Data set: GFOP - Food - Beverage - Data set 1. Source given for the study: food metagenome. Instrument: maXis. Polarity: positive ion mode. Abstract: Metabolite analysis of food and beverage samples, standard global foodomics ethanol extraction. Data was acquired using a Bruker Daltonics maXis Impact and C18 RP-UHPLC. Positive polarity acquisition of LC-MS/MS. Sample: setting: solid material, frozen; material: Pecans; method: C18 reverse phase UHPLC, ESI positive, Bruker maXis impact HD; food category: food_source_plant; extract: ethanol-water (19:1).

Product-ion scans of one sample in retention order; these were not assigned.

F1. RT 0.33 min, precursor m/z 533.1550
-----
1. 127.039 13
2. 145.049 12
3. 155.027 12
4. 182.034 13
5. 191.039 74
6. 200.044 100
7. 209.049 37
8. 219.018 10
9. 249.030 10
10. 261.029 16
11. 272.066 38
12. 279.040 26
13. 281.071 98
14. 282.070 8
15. 291.042 7
16. 297.047 6
17. 321.050 9
18. 351.062 6
19. 362.097 26
20. 381.067 11
21. 399.081 17
22. 441.092 15
-----

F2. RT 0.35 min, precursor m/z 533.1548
-----
1. 85.029 7
2. 127.039 16
3. 145.051 11
4. 155.029 13
5. 182.036 17
6. 191.039 67
7. 193.099 10
8. 200.043 93
9. 209.051 23
10. 219.015 9
11. 249.027 12
12. 261.028 15
13. 272.066 33
14. 279.038 23
15. 281.070 100
16. 282.075 6
17. 321.050 11
18. 351.062 7
19. 362.098 22
20. 381.069 8
21. 399.080 22
22. 441.093 14
-----

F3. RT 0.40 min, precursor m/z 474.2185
-----
1. 86.097 25
2. 113.059 8
3. 131.068 3
4. 132.101 100
5. 133.106 11
6. 160.073 4
-----

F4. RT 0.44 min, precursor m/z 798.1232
-----
1. 160.076 100
2. 161.079 12
3. 177.102 22
4. 622.029 19
-----

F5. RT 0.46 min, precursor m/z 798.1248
-----
1. 160.076 100
2. 161.078 10
3. 177.103 19
4. 622.030 18
-----

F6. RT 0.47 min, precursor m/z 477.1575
-----
1. 157.049 2
2. 160.077 12
3. 177.106 2
4. 247.061 2
5. 315.108 3
6. 477.158 100
-----

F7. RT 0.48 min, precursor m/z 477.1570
-----
1. 157.051 5
2. 160.076 19
3. 250.073 3
4. 315.099 5
5. 347.101 3
6. 477.159 100
-----

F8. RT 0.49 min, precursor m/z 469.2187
-----
1. 113.062 15
2. 131.070 10
3. 153.019 42
4. 160.075 100
5. 161.079 6
6. 177.103 8
7. 248.020 4
8. 250.072 8
-----

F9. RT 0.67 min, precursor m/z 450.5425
-----
1. 123.040 4
2. 259.017 6
3. 275.019 12
4. 276.029 4
5. 277.034 18
6. 285.001 7
7. 302.962 4
8. 303.015 100
9. 304.018 13
10. 323.004 5
11. 332.988 5
12. 351.003 11
13. 358.972 8
14. 369.008 4
15. 376.980 12
16. 394.993 56
17. 395.994 6
18. 418.993 4
19. 437.003 5
-----

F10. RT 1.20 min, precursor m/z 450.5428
-----
1. 85.029 4
2. 123.043 18
3. 139.039 100
4. 147.045 12
5. 163.037 4
6. 165.053 12
7. 207.066 7
8. 277.037 5
9. 291.089 7
10. 303.012 13
11. 304.019 8
12. 376.980 10
13. 394.993 14
-----

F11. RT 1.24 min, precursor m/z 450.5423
-----
1. 123.045 35
2. 139.039 100
3. 147.039 14
4. 165.055 8
5. 207.066 6
6. 259.026 8
7. 275.013 10
8. 277.031 18
9. 285.002 11
10. 291.087 7
11. 303.013 69
12. 304.023 7
13. 358.966 6
14. 369.006 5
15. 376.981 16
16. 394.994 58
17. 395.989 9
-----

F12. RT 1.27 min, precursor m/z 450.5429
-----
1. 123.043 47
2. 139.038 100
3. 147.042 10
4. 161.063 5
5. 165.057 7
6. 169.050 5
7. 179.069 6
8. 207.066 16
9. 231.024 4
10. 259.023 8
11. 275.017 5
12. 277.034 20
13. 285.003 8
14. 291.081 11
15. 303.013 81
16. 304.016 10
17. 305.011 4
18. 340.001 5
19. 351.000 9
20. 376.981 17
21. 394.991 72
22. 418.994 5
-----

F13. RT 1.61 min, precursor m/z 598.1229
-----
1. 127.036 32
2. 139.040 70
3. 163.041 32
4. 247.058 48
5. 255.018 26
6. 257.044 74
7. 261.075 18
8. 271.060 26
9. 275.055 28
10. 287.055 33
11. 289.071 34
12. 311.052 52
13. 345.026 26
14. 357.029 43
15. 363.040 29
16. 375.041 58
17. 409.095 46
18. 449.084 98
19. 450.095 20
20. 465.052 30
21. 483.059 100
22. 484.065 25
-----

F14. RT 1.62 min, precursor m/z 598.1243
-----
1. 127.038 36
2. 139.039 98
3. 163.039 33
4. 233.043 18
5. 247.060 51
6. 255.016 33
7. 257.045 100
8. 259.057 27
9. 271.064 24
10. 275.055 24
11. 287.055 30
12. 289.071 21
13. 311.051 53
14. 349.026 18
15. 357.029 56
16. 363.039 29
17. 375.041 47
18. 409.092 43
19. 431.069 22
20. 449.086 84
21. 465.049 42
22. 483.063 59
-----

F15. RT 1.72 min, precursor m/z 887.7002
-----
1. 127.039 18
2. 139.042 16
3. 247.059 18
4. 271.060 21
5. 275.054 21
6. 287.056 11
7. 289.072 30
8. 291.086 23
9. 301.069 17
10. 311.055 12
11. 409.090 34
12. 427.103 30
13. 446.073 13
14. 483.058 29
15. 522.099 18
16. 522.601 13
17. 579.148 31
18. 598.123 22
19. 598.627 13
20. 601.133 100
21. 602.134 34
22. 779.125 11
-----

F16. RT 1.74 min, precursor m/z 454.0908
-----
1. 123.042 11
2. 139.039 100
3. 140.035 8
4. 179.003 10
5. 197.012 13
6. 215.023 7
7. 218.996 5
8. 221.013 4
9. 227.024 11
10. 231.014 5
11. 237.007 8
12. 245.033 10
13. 247.059 9
14. 255.018 11
15. 257.038 14
16. 273.072 5
17. 317.032 5
18. 329.037 4
19. 347.044 19
20. 357.030 10
21. 363.044 6
22. 365.053 25
-----

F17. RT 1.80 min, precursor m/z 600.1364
-----
1. 123.044 7
2. 139.038 100
3. 140.043 8
4. 165.056 6
5. 236.034 9
6. 252.046 6
7. 257.043 7
8. 291.087 26
9. 310.059 10
10. 311.051 15
11. 313.068 33
12. 329.036 6
13. 343.049 8
14. 347.045 27
15. 361.057 7
16. 365.056 36
17. 366.057 6
18. 377.058 7
19. 449.086 6
20. 467.062 12
21. 483.062 8
22. 485.080 8
-----

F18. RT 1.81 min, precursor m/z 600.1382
-----
1. 123.043 7
2. 127.039 6
3. 139.039 100
4. 140.043 9
5. 165.055 6
6. 247.062 5
7. 257.044 9
8. 291.087 18
9. 310.059 6
10. 311.053 11
11. 312.059 6
12. 313.067 32
13. 314.074 5
14. 329.031 6
15. 347.043 27
16. 348.049 7
17. 363.040 5
18. 365.055 28
19. 366.059 5
20. 449.083 7
21. 483.062 6
22. 485.075 6
-----

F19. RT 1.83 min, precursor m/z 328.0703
-----
1. 123.043 10
2. 139.038 100
3. 140.044 8
4. 147.043 8
5. 160.992 5
6. 179.003 10
7. 197.014 17
8. 209.010 8
9. 215.023 21
10. 221.007 6
11. 227.023 23
12. 237.005 5
13. 239.023 5
14. 245.035 21
15. 255.022 5
16. 257.036 5
-----

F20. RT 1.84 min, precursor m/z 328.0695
-----
1. 123.045 17
2. 139.039 100
3. 140.040 12
4. 179.003 9
5. 197.011 19
6. 209.016 8
7. 215.025 15
8. 227.025 15
9. 228.031 6
10. 243.025 7
11. 245.032 9
12. 257.035 5
13. 321.064 6
-----

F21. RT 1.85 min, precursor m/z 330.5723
-----
1. 123.044 13
2. 135.038 4
3. 139.039 100
4. 140.042 10
5. 160.992 4
6. 165.995 5
7. 179.001 8
8. 184.004 4
9. 197.012 17
10. 199.032 3
11. 202.014 4
12. 204.002 3
13. 209.014 6
14. 215.022 12
15. 221.009 5
16. 227.024 13
17. 231.012 4
18. 239.020 6
19. 243.021 4
20. 245.032 17
21. 257.033 9
22. 273.031 5
-----

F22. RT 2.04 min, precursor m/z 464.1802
-----
1. 153.015 16
2. 159.115 16
3. 175.074 20
4. 187.109 27
5. 193.090 15
6. 203.107 33
7. 229.122 17
8. 247.133 44
9. 259.061 18
10. 265.143 100
11. 287.121 34
12. 296.095 30
13. 321.099 24
14. 339.110 38
15. 449.180 37
-----

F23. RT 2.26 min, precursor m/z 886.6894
-----
1. 127.039 22
2. 135.047 22
3. 139.038 31
4. 151.040 22
5. 163.038 23
6. 247.061 29
7. 271.056 19
8. 275.055 29
9. 289.071 100
10. 290.075 23
11. 291.085 30
12. 407.078 33
13. 409.091 33
14. 425.087 29
15. 427.099 20
16. 577.137 30
17. 579.148 26
18. 599.117 25
19. 601.133 65
20. 719.134 24
21. 737.150 78
22. 771.120 23
-----

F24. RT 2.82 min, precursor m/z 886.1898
-----
1. 127.037 18
2. 139.038 22
3. 163.038 15
4. 247.064 16
5. 259.061 15
6. 271.061 18
7. 289.072 28
8. 290.076 15
9. 409.092 20
10. 425.086 12
11. 427.098 13
12. 599.119 27
13. 601.064 14
14. 601.132 100
15. 602.140 23
16. 719.139 17
17. 737.153 34
18. 738.148 22
19. 742.152 18
20. 742.655 14
21. 771.121 21
22. 886.181 17
-----

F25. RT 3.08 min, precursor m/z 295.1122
-----
1. 98.976 19
2. 125.095 18
3. 134.997 16
4. 137.097 12
5. 139.075 29
6. 149.096 33
7. 153.089 18
8. 154.099 27
9. 158.996 23
10. 170.033 16
11. 170.995 12
12. 177.007 25
13. 189.009 16
14. 191.039 26
15. 200.043 39
16. 201.008 40
17. 219.018 92
18. 237.028 100
19. 255.039 15
20. 261.028 25
21. 279.038 94
22. 295.113 12
-----

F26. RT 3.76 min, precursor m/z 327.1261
-----
1. 99.026 3
2. 109.010 11
3. 127.021 12
4. 137.005 45
5. 138.008 3
6. 154.979 5
7. 155.016 100
8. 156.019 7
9. 157.012 6
10. 173.026 10
11. 233.098 4
12. 301.003 6
13. 316.018 7
-----

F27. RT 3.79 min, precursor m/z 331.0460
-----
1. 85.030 4
2. 98.975 9
3. 146.996 4
4. 158.998 5
5. 161.013 3
6. 177.006 8
7. 201.006 5
8. 203.023 5
9. 216.041 4
10. 219.021 12
11. 237.028 12
12. 257.044 5
13. 271.022 20
14. 273.005 8
15. 299.016 10
16. 300.023 4
17. 300.999 46
18. 302.002 6
19. 316.021 100
20. 317.025 12
21. 321.055 4
22. 331.045 63
-----

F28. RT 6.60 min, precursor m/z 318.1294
-----
1. 81.069 7
2. 95.087 10
3. 109.101 8
4. 118.918 5
5. 136.931 72
6. 154.941 75
7. 172.953 100
8. 190.963 74
9. 192.958 19
10. 208.976 6
11. 210.969 35
12. 214.961 6
13. 228.981 46
14. 229.981 5
15. 237.028 9
16. 246.990 19
17. 255.039 20
18. 298.988 15
-----

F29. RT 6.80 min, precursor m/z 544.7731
-----
1. 104.107 13
2. 146.982 15
3. 216.064 9
4. 228.979 19
5. 246.990 13
6. 306.281 8
7. 313.275 20
8. 314.285 8
9. 335.007 12
10. 337.207 16
11. 337.276 45
12. 338.277 11
13. 391.033 12
14. 449.199 30
15. 450.203 9
16. 455.189 16
17. 467.205 19
18. 473.197 100
19. 474.201 34
20. 483.245 51
21. 484.251 10
22. 542.320 13
-----

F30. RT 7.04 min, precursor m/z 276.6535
-----
1. 86.098 10
2. 104.107 48
3. 112.989 17
4. 118.921 14
5. 125.000 18
6. 131.002 28
7. 136.931 21
8. 139.034 19
9. 149.011 12
10. 154.939 13
11. 167.084 34
12. 168.094 13
13. 172.954 22
14. 177.069 10
15. 178.080 13
16. 180.959 23
17. 184.074 100
18. 190.961 11
19. 195.083 12
20. 198.967 13
21. 216.976 44
22. 258.041 12
-----

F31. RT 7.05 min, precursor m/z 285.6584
-----
1. 104.089 8
2. 104.105 33
3. 112.991 20
4. 125.002 18
5. 131.002 29
6. 136.935 15
7. 139.032 12
8. 149.013 29
9. 154.940 29
10. 162.945 8
11. 167.045 10
12. 172.952 17
13. 180.960 18
14. 184.074 100
15. 190.966 13
16. 198.968 38
17. 216.981 37
18. 228.980 26
-----

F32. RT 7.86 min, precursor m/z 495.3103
-----
1. 155.011 100
2. 184.072 48
3. 270.313 21
4. 337.209 32
5. 341.306 75
-----

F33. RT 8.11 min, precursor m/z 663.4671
-----
1. 622.034 2
2. 663.468 100
-----

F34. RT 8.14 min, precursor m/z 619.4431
-----
1. 261.131 3
2. 289.945 2
3. 291.943 2
4. 329.961 2
5. 331.955 7
6. 351.963 4
7. 352.942 2
8. 353.958 2
9. 373.964 2
10. 393.971 9
11. 395.963 2
12. 413.979 8
13. 415.975 7
14. 455.990 9
15. 457.988 3
16. 475.994 11
17. 477.989 17
18. 525.377 2
19. 540.009 60
20. 541.013 3
21. 558.017 21
22. 619.442 100
-----

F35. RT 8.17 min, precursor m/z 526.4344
-----
1. 89.059 27
2. 133.089 100
3. 177.113 23
4. 184.077 51
5. 239.147 21
6. 327.203 85
7. 328.206 25
-----

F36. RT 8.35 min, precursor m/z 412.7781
-----
1. 124.999 7
2. 163.015 19
3. 319.200 21
4. 337.207 100
5. 338.208 21
6. 339.219 10
7. 341.243 7
8. 355.218 16
9. 356.215 6
10. 359.248 15
-----

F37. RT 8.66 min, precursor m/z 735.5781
-----
1. 184.074 100
2. 185.076 6
3. 379.284 66
4. 380.286 14
5. 735.574 5
-----

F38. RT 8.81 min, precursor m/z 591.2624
-----
1. 487.257 4
2. 488.254 3
3. 531.241 7
4. 532.249 6
5. 533.254 3
6. 588.552 3
7. 591.262 100
-----

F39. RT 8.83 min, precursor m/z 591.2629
-----
1. 506.363 5
2. 531.242 11
3. 532.216 4
4. 532.247 5
5. 533.267 5
6. 588.557 4
7. 591.262 100
-----

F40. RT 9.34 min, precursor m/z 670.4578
-----
1. 149.134 7
2. 155.009 8
3. 239.238 8
4. 261.220 6
5. 313.274 8
6. 314.280 5
7. 573.491 15
8. 574.487 6
9. 575.508 47
10. 576.507 11
11. 622.036 5
12. 667.398 7
13. 668.401 6
14. 670.458 100
-----

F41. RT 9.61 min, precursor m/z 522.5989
-----
1. 104.106 4
2. 184.076 9
3. 270.318 7
4. 381.337 4
5. 520.581 13
6. 522.598 100
-----

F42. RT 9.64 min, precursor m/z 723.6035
-----
1. 120.966 2
2. 121.100 2
3. 148.997 18
4. 183.042 2
5. 263.238 3
6. 551.504 7
7. 552.512 3
8. 575.506 5
9. 576.510 4
10. 579.533 6
11. 597.487 10
12. 598.491 5
13. 599.505 7
14. 600.501 3
15. 601.522 14
16. 602.528 5
17. 603.547 2
18. 623.501 3
19. 625.517 2
20. 720.479 2
21. 721.474 3
22. 723.602 100
-----

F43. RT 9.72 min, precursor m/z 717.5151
-----
1. 95.086 5
2. 109.102 6
3. 117.092 6
4. 175.134 6
5. 183.044 7
6. 263.239 8
7. 282.280 5
8. 306.281 13
9. 337.275 7
10. 447.291 7
11. 505.348 6
12. 573.491 5
13. 575.505 100
14. 576.511 40
15. 577.516 15
16. 589.520 49
17. 590.523 17
18. 591.522 5
19. 599.514 6
20. 600.509 5
21. 621.428 9
22. 621.499 5
-----

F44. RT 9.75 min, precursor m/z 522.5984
-----
1. 184.070 4
2. 270.310 3
3. 381.329 5
4. 520.584 12
5. 522.599 100
-----

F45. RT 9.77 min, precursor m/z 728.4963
-----
1. 81.071 3
2. 109.101 5
3. 148.999 7
4. 175.137 3
5. 183.042 5
6. 184.073 7
7. 201.050 3
8. 261.224 4
9. 263.236 5
10. 277.219 4
11. 335.256 5
12. 337.102 12
13. 589.484 5
14. 599.502 20
15. 600.510 9
16. 601.522 57
17. 602.520 23
18. 603.529 4
19. 629.554 5
20. 631.571 6
21. 725.504 4
22. 728.499 100
-----

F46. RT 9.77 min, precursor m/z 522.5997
-----
1. 184.074 6
2. 270.314 7
3. 381.329 4
4. 520.585 17
5. 522.597 100
-----

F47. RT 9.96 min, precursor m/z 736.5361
-----
1. 108.086 1
2. 117.089 1
3. 148.998 3
4. 175.134 1
5. 184.074 21
6. 185.076 2
7. 263.239 1
8. 467.245 1
9. 482.318 1
10. 589.524 1
11. 597.488 1
12. 599.510 1
13. 611.501 2
14. 734.570 3
15. 736.536 100
-----

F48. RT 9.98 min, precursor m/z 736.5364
-----
1. 117.090 1
2. 148.997 3
3. 184.074 23
4. 185.079 1
5. 589.522 2
6. 597.485 1
7. 599.501 1
8. 611.499 3
9. 612.501 1
10. 619.467 1
11. 734.572 2
12. 736.536 100
-----

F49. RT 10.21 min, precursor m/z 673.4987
-----
1. 109.101 1
2. 123.115 2
3. 155.013 3
4. 239.241 2
5. 240.242 1
6. 261.220 1
7. 313.273 2
8. 335.221 13
9. 336.213 2
10. 337.273 1
11. 339.290 3
12. 391.247 8
13. 392.249 2
14. 573.489 8
15. 574.496 3
16. 575.506 21
17. 576.512 9
18. 577.517 8
19. 578.522 5
20. 670.427 1
21. 671.488 2
22. 673.504 100
-----

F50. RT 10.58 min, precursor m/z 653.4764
-----
1. 81.070 1
2. 107.087 1
3. 121.102 1
4. 123.118 1
5. 259.206 1
6. 313.274 1
7. 317.209 16
8. 318.210 3
9. 319.206 1
10. 337.274 6
11. 338.277 1
12. 339.292 1
13. 355.284 1
14. 358.311 1
15. 359.253 1
16. 373.236 8
17. 374.242 2
18. 384.329 2
19. 613.485 1
20. 614.492 1
21. 651.471 1
22. 653.477 100
-----

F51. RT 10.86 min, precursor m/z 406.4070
-----
1. 154.120 11
2. 242.283 6
3. 389.409 6
4. 406.407 100
-----

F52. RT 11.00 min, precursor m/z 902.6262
-----
1. 117.091 2
2. 263.236 5
3. 389.251 2
4. 505.335 2
5. 563.375 2
6. 599.499 8
7. 600.506 4
8. 601.522 13
9. 602.521 5
10. 603.535 17
11. 604.538 9
12. 605.540 3
13. 679.468 2
14. 737.507 3
15. 796.540 2
16. 883.785 5
17. 884.776 4
18. 885.789 4
19. 898.745 2
20. 899.771 3
21. 902.624 100
-----

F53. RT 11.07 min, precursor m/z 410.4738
-----
1. 156.139 5
2. 158.153 1
3. 186.223 2
4. 408.422 19
5. 410.473 100
-----

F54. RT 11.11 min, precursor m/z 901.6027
-----
1. 229.144 2
2. 263.239 2
3. 417.243 2
4. 475.291 4
5. 533.329 3
6. 591.368 3
7. 599.502 5
8. 601.520 8
9. 602.516 2
10. 603.536 10
11. 604.543 6
12. 649.410 2
13. 707.446 2
14. 765.475 2
15. 823.557 2
16. 883.779 2
17. 884.780 3
18. 897.742 2
19. 898.762 4
20. 899.129 2
21. 899.762 2
22. 901.596 100
-----

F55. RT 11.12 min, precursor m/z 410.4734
-----
1. 85.102 1
2. 139.137 1
3. 156.138 9
4. 186.187 5
5. 186.223 2
6. 200.198 2
7. 214.214 1
8. 214.250 2
9. 242.248 4
10. 270.316 1
11. 324.328 2
12. 334.349 2
13. 390.410 1
14. 408.422 36
15. 410.472 100
-----

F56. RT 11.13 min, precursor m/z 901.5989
-----
1. 99.081 3
2. 203.127 2
3. 339.295 3
4. 417.246 3
5. 475.269 2
6. 476.292 2
7. 533.329 2
8. 591.368 3
9. 599.507 7
10. 600.510 3
11. 601.520 8
12. 602.518 4
13. 603.536 11
14. 604.543 6
15. 605.538 3
16. 649.421 2
17. 881.579 2
18. 883.778 4
19. 897.758 4
20. 898.757 4
21. 899.126 2
22. 901.600 100
-----

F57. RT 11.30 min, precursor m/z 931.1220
-----
1. 87.044 3
2. 200.121 3
3. 265.252 2
4. 417.248 2
5. 533.328 3
6. 577.516 11
7. 578.531 5
8. 579.526 2
9. 591.369 3
10. 603.539 13
11. 604.536 4
12. 707.458 4
13. 881.598 2
14. 929.149 3
15. 931.123 100
-----

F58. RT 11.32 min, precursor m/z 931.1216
-----
1. 200.125 3
2. 265.257 3
3. 339.183 2
4. 475.284 3
5. 533.326 2
6. 577.525 10
7. 578.525 5
8. 591.377 2
9. 603.535 12
10. 604.536 3
11. 605.536 2
12. 649.416 3
13. 707.453 2
14. 765.487 3
15. 823.544 2
16. 928.138 2
17. 931.121 100
-----

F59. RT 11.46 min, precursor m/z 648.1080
-----
1. 563.376 6
2. 648.107 100
-----

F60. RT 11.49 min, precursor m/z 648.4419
-----
1. 647.425 29
2. 647.757 18
3. 648.105 79
4. 648.442 100
5. 648.778 42
-----

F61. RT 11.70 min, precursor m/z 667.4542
-----
1. 666.771 10
2. 667.101 15
3. 667.325 5
4. 667.404 45
5. 667.455 65
6. 667.791 100
-----

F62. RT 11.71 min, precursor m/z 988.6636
-----
1. 475.293 3
2. 986.690 4
3. 988.663 100
-----

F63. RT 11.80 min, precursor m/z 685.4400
-----
1. 497.273 1
2. 685.440 100
-----
